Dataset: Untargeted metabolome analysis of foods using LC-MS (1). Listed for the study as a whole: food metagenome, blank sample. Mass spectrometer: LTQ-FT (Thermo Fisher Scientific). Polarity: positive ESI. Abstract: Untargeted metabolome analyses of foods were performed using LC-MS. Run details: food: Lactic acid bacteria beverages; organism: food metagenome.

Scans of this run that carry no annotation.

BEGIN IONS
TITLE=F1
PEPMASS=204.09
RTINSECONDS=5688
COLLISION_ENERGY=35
143.966 100
167.930 76
186.043 50
126.003 42
113.940 38
156.076 21
138.079 17
144.975 11
150.081 6
126.994 6
95.919 3
161.958 3
END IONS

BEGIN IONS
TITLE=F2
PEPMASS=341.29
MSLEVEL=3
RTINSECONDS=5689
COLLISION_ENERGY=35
323.294 100
251.354 100
233.205 95
247.153 57
172.861 39
120.951 36
187.007 36
134.997 28
241.145 20
159.146 20
243.259 15
149.073 13
215.221 10
257.461 10
259.114 9
199.030 8
106.972 8
110.969 7
176.875 6
123.121 6
231.163 6
313.326 6
END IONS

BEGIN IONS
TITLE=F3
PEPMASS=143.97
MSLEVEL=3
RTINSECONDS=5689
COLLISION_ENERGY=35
125.997 100
113.771 4
97.044 4
END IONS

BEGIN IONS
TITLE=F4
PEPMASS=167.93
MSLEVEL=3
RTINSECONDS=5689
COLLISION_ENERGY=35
126.063 100
149.943 41
107.746 19
110.066 15
137.965 13
69.077 10
95.926 6
122.012 4
END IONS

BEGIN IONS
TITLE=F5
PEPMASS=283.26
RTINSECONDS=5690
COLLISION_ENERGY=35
247.224 100
265.184 89
225.208 24
143.085 17
266.247 16
226.967 13
109.085 12
244.936 11
213.053 11
135.117 11
241.162 10
95.001 10
176.989 9
123.048 8
163.115 7
128.937 6
111.117 6
96.873 6
165.138 6
184.885 5
136.868 5
239.158 5
END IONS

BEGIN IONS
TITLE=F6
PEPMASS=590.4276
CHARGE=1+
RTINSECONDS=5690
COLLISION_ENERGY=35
573.372 100
291.185 4
309.097 3
427.837 3
235.258 2
446.796 2
449.116 2
555.013 2
END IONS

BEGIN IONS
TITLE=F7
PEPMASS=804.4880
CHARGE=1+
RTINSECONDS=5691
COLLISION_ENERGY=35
787.382 100
699.504 17
743.300 8
327.201 7
680.198 7
683.229 6
698.663 6
463.455 5
489.089 5
593.218 4
265.177 4
441.213 4
744.560 4
401.230 4
313.005 3
769.428 3
674.464 2
END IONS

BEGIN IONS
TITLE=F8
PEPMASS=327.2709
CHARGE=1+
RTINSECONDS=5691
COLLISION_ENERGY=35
310.233 100
297.117 16
279.281 7
214.223 6
199.950 6
311.183 4
282.208 3
300.109 3
228.176 2
145.084 2
END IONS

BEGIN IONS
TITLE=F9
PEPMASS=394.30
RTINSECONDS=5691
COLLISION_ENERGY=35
376.194 100
327.141 79
323.683 62
353.343 41
364.254 40
257.253 28
377.316 23
137.151 22
199.178 21
379.962 20
309.316 19
358.428 17
359.338 17
197.035 17
333.310 17
204.067 14
232.833 12
338.146 10
179.841 9
138.919 9
181.012 8
134.838 8
END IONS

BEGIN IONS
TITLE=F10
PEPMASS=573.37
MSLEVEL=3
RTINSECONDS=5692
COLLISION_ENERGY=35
291.218 100
447.199 89
489.484 32
396.964 21
221.334 20
317.152 20
203.447 19
334.590 18
217.010 18
335.580 18
403.128 14
179.113 14
315.497 14
197.268 14
177.242 12
305.239 12
273.283 12
555.598 11
264.980 11
235.530 10
411.429 10
252.965 6
END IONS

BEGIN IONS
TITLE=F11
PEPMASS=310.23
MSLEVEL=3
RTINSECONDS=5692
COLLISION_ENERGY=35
282.293 100
292.323 99
156.191 29
129.945 28
268.215 23
128.942 21
155.111 15
264.128 13
122.857 13
281.213 12
169.064 11
170.084 11
243.828 11
254.249 10
239.970 10
214.279 8
199.932 7
126.779 6
141.687 6
219.263 6
114.969 5
251.937 5
END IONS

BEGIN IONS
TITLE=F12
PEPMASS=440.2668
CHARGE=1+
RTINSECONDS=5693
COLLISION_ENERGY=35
422.146 100
173.034 17
386.871 16
399.191 13
365.871 12
391.164 12
379.284 11
357.179 10
286.090 10
277.122 10
394.091 9
302.142 8
236.889 8
253.219 8
395.407 8
265.306 8
339.172 8
312.006 8
371.812 8
409.464 7
146.867 7
371.194 6
END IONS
